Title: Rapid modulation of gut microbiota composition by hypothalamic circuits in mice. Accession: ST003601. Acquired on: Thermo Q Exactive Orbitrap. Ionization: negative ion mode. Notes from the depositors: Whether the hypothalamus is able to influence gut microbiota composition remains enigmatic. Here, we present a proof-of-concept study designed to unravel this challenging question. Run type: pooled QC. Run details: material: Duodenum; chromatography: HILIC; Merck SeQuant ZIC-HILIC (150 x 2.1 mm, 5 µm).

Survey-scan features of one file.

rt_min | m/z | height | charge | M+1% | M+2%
19.30 | 187.9350 | 2.1e4 | - | - | -
19.36 | 91.0278 | 2.7e5 | - | - | -
19.36 | 84.9912 | 1.7e5 | - | - | -
19.36 | 181.9386 | 7.1e4 | - | - | -
19.36 | 157.8844 | 3.8e4 | - | - | -
19.36 | 206.9225 | 3.2e4 | - | - | -
19.36 | 286.9112 | 2.3e4 | - | - | -
19.41 | 159.9730 | 1.5e5 | - | - | -
19.41 | 215.8809 | 8.0e4 | - | - | -
19.41 | 292.8961 | 4.6e4 | - | - | -
19.46 | 159.8797 | 5.2e5 | - | - | -
19.46 | 112.0417 | 4.4e4 | - | - | -
19.46 | 94.9260 | 4.0e4 | - | - | -
19.52 | 91.0170 | 9.8e4 | - | - | -
19.52 | 168.8880 | 9.5e4 | - | - | -
19.52 | 91.9907 | 7.4e4 | - | - | -
19.52 | 248.8872 | 4.6e4 | - | - | -
19.52 | 135.9722 | 4.0e4 | - | - | -
19.52 | 140.9817 | 3.2e4 | - | - | -
19.52 | 157.9718 | 3.2e4 | - | - | -
19.52 | 177.0412 | 3.2e4 | - | - | -
19.52 | 82.0414 | 2.7e4 | - | - | -
19.57 | 245.8946 | 5.0e4 | - | - | -
19.57 | 126.0210 | 4.2e4 | - | - | -
19.57 | 191.9305 | 3.4e4 | - | - | -
19.63 | 143.8662 | 1.4e5 | - | - | -
19.63 | 122.8955 | 1.0e5 | - | - | -
19.63 | 88.0412 | 4.4e4 | - | - | -
19.63 | 196.9476 | 3.2e4 | - | - | -
19.68 | 90.9815 | 3.7e5 | - | - | -
19.68 | 243.8993 | 1.4e5 | - | - | -
19.68 | 231.9438 | 1.1e5 | - | - | -
19.68 | 229.0062 | 6.3e4 | - | - | -
19.68 | 151.0624 | 3.6e4 | - | - | -
19.68 | 157.0516 | 2.6e4 | - | - | -
19.73 | 780.0734 | 3.5e4 | - | - | -
19.79 | 191.8560 | 6.3e5 | - | - | -
19.79 | 185.8665 | 4.6e5 | - | - | -
19.79 | 157.0129 | 2.2e5 | - | - | -
19.79 | 141.8690 | 2.2e5 | - | - | -
19.79 | 186.8984 | 1.5e5 | - | - | -
19.79 | 182.9970 | 1.1e5 | - | - | -
19.79 | 182.9802 | 6.5e4 | - | - | -
19.79 | 91.0254 | 6.4e4 | - | - | -
19.79 | 204.9250 | 4.8e4 | - | - | -
19.79 | 134.0189 | 2.9e4 | - | - | -
19.84 | 216.8774 | 7.0e5 | - | - | -
19.84 | 68.9958 | 5.2e5 | - | - | -
19.84 | 241.8992 | 4.0e5 | - | - | -
19.84 | 84.9912 | 1.7e5 | - | - | -
19.84 | 212.8854 | 1.5e5 | - | - | -
19.84 | 265.8770 | 5.2e4 | - | - | -
19.84 | 265.9505 | 5.2e4 | - | - | -
19.84 | 136.0527 | 4.3e4 | - | - | -
19.84 | 154.0587 | 3.7e4 | - | - | -
19.90 | 224.9998 | 6.9e4 | - | - | -
19.90 | 197.0674 | 4.6e4 | - | - | -
19.90 | 209.9495 | 3.6e4 | - | - | -
19.90 | 147.0311 | 3.1e4 | - | - | -
19.95 | 161.8768 | 3.2e5 | - | - | -
19.95 | 188.8955 | 5.5e4 | - | - | -
20.00 | 228.9990 | 1.6e5 | - | - | -
20.00 | 255.8221 | 8.2e4 | - | - | -
20.00 | 69.0095 | 6.2e4 | - | - | -
20.00 | 208.0550 | 5.0e4 | - | - | -
20.00 | 187.9424 | 2.8e4 | - | - | -
20.06 | 190.8595 | 9.6e4 | - | - | -
20.06 | 226.9097 | 3.8e4 | - | - | -
20.11 | 135.9723 | 4.2e4 | - | - | -
20.11 | 187.8727 | 4.1e4 | - | - | -
20.11 | 170.8850 | 3.9e4 | - | - | -
20.11 | 191.8629 | 3.7e4 | - | - | -
20.11 | 114.0208 | 3.4e4 | - | - | -
20.11 | 84.0095 | 3.4e4 | - | - | -
20.16 | 135.9221 | 4.9e4 | - | - | -
20.16 | 143.0724 | 3.3e4 | - | - | -
20.22 | 87.0094 | 6.3e5 | - | - | -
20.22 | 130.9312 | 1.6e5 | - | - | -
20.22 | 162.8950 | 2.9e4 | - | - | -
20.27 | 92.9287 | 6.7e4 | - | - | -
20.27 | 236.0052 | 4.0e4 | - | - | -
20.38 | 91.0275 | 4.2e5 | - | - | -
20.38 | 186.8648 | 5.4e4 | - | - | -
20.38 | 110.0260 | 4.7e4 | - | - | -
20.38 | 198.9082 | 4.2e4 | - | - | -
20.38 | 144.9246 | 3.8e4 | - | - | -
20.43 | 68.9958 | 4.7e5 | - | - | -
20.43 | 146.9624 | 1.7e5 | - | - | -
20.43 | 320.8864 | 1.1e5 | - | - | -
20.43 | 232.9149 | 7.0e4 | - | - | -
20.43 | 106.0421 | 6.2e4 | - | - | -
20.43 | 91.0248 | 5.9e4 | - | - | -
20.43 | 300.9018 | 4.5e4 | - | - | -
20.43 | 130.0522 | 3.6e4 | - | - | -
20.43 | 159.0673 | 2.5e4 | - | - | -
20.48 | 75.0090 | 5.1e5 | - | - | -
20.48 | 191.9472 | 4.9e5 | - | - | -
20.48 | 242.9436 | 4.1e5 | - | - | -
20.48 | 304.9140 | 2.6e5 | - | - | -
20.48 | 259.9335 | 1.6e5 | - | - | -
20.48 | 310.9310 | 1.5e5 | - | - | -
20.48 | 182.9977 | 1.1e5 | - | - | -
20.48 | 210.9322 | 1.1e5 | - | - | -
20.48 | 372.9016 | 9.8e4 | - | - | -
20.48 | 327.9212 | 7.3e4 | - | - | -
20.48 | 286.9696 | 7.1e4 | - | - | -
20.48 | 166.9253 | 6.7e4 | - | - | -
20.48 | 188.9726 | 6.2e4 | - | - | -
20.48 | 61.9899 | 4.7e4 | - | - | -
20.48 | 249.9050 | 4.3e4 | - | - | -
20.48 | 216.9676 | 3.8e4 | - | - | -
20.48 | 337.8767 | 3.6e4 | - | - | -
20.48 | 183.9153 | 3.3e4 | - | - | -
20.48 | 294.8853 | 2.8e4 | - | - | -
20.48 | 74.0249 | 2.2e4 | - | - | -
20.54 | 90.9826 | 2.2e5 | - | - | -
20.54 | 164.9283 | 2.2e5 | - | - | -
20.54 | 218.9828 | 1.3e5 | - | - | -
20.54 | 276.9237 | 6.0e4 | - | - | -
20.54 | 389.8920 | 4.6e4 | - | - | -
20.54 | 197.0230 | 4.1e4 | - | - | -
20.59 | 321.9044 | 6.9e4 | - | - | -
20.59 | 177.0413 | 2.6e4 | - | - | -
20.59 | 156.8966 | 2.4e4 | - | - | -
20.64 | 178.9500 | 8.7e4 | - | - | -
20.64 | 107.9951 | 5.3e4 | - | - | -
20.64 | 235.9727 | 4.4e4 | - | - | -
20.64 | 209.9348 | 2.8e4 | - | - | -
20.70 | 225.9270 | 1.7e5 | - | - | -
20.70 | 181.9184 | 8.6e4 | - | - | -
20.75 | 172.8311 | 9.9e4 | - | - | -
20.75 | 286.9507 | 9.7e4 | - | - | -
20.75 | 229.0058 | 7.6e4 | - | - | -
20.75 | 174.8296 | 3.2e4 | - | - | -
20.75 | 310.8575 | 3.0e4 | - | - | -
20.75 | 182.9224 | 2.8e4 | - | - | -
20.80 | 208.9353 | 2.8e5 | - | - | -
20.80 | 170.8343 | 1.9e5 | - | - | -
20.80 | 124.0416 | 2.6e4 | - | - | -
20.86 | 90.9812 | 4.3e5 | - | - | -
20.86 | 168.8372 | 1.2e5 | - | - | -
20.86 | 66.0097 | 8.4e4 | - | - | -
20.86 | 229.0057 | 6.3e4 | - | - | -
20.86 | 195.8559 | 5.9e4 | - | - | -
20.86 | 177.9534 | 4.0e4 | - | - | -
20.86 | 143.0725 | 3.2e4 | - | - | -
20.86 | 286.9119 | 3.0e4 | - | - | -
20.86 | 129.9376 | 2.8e4 | - | - | -
20.91 | 75.0090 | 5.1e5 | - | - | -
20.91 | 122.0260 | 1.4e5 | - | - | -
20.91 | 313.9309 | 7.9e4 | - | - | -
20.91 | 197.8528 | 6.0e4 | - | - | -
20.91 | 315.8336 | 4.5e4 | - | - | -
20.91 | 112.0417 | 4.4e4 | - | - | -
20.91 | 378.9187 | 3.8e4 | - | - | -
20.96 | 117.0571 | 1.2e5 | - | - | -
20.96 | 102.9497 | 4.5e4 | - | - | -
20.96 | 139.0049 | 3.8e4 | - | - | -
20.96 | 127.0414 | 3.7e4 | - | - | -
20.96 | 201.1252 | 2.8e4 | - | - | -
20.96 | 146.0294 | 2.6e4 | - | - | -
21.02 | 132.9556 | 4.9e4 | - | - | -
21.02 | 165.8375 | 3.9e4 | - | - | -
21.02 | 187.9425 | 2.8e4 | - | - | -
21.07 | 128.9343 | 8.4e5 | - | - | -
21.07 | 103.0410 | 1.6e5 | - | - | -
21.07 | 162.8951 | 3.1e4 | - | - | -
21.12 | 68.9958 | 5.1e5 | - | - | -
21.12 | 138.8613 | 5.1e4 | - | - | -
21.18 | 147.9713 | 2.6e4 | - | - | -
21.28 | 90.9813 | 4.1e5 | - | - | -
21.28 | 254.0154 | 3.2e4 | - | - | -
21.28 | 151.0624 | 2.6e4 | - | - | -
21.34 | 144.9246 | 4.5e4 | - | - | -
21.34 | 135.0772 | 4.4e4 | - | - | -
21.34 | 214.9542 | 3.1e4 | - | - | -
21.34 | 260.9157 | 3.0e4 | - | - | -
21.39 | 91.0272 | 4.0e5 | - | - | -
21.39 | 127.0162 | 2.0e5 | - | - | -
21.39 | 143.8661 | 1.3e5 | - | - | -
21.39 | 116.0367 | 6.4e4 | - | - | -
21.39 | 129.0319 | 4.4e4 | - | - | -
21.39 | 172.9422 | 3.6e4 | - | - | -
21.39 | 143.0361 | 3.2e4 | - | - | -
21.44 | 146.9732 | 5.3e4 | - | - | -
21.44 | 187.8532 | 4.4e4 | - | - | -
21.44 | 191.8628 | 3.1e4 | - | - | -
21.44 | 177.0414 | 2.7e4 | - | - | -
21.44 | 170.8851 | 2.5e4 | - | - | -
21.50 | 115.0050 | 4.6e4 | - | - | -
21.50 | 181.9386 | 4.5e4 | - | - | -
21.50 | 218.8763 | 4.0e4 | - | - | -
21.50 | 177.9535 | 3.4e4 | - | - | -
21.50 | 163.9301 | 3.1e4 | - | - | -
21.55 | 91.0218 | 6.3e4 | - | - | -
21.55 | 107.9951 | 6.0e4 | - | - | -
21.55 | 316.8748 | 2.9e4 | - | - | -
21.61 | 166.8341 | 1.5e5 | - | - | -
21.61 | 248.9219 | 5.6e4 | - | - | -
21.61 | 154.9294 | 4.0e4 | - | - | -
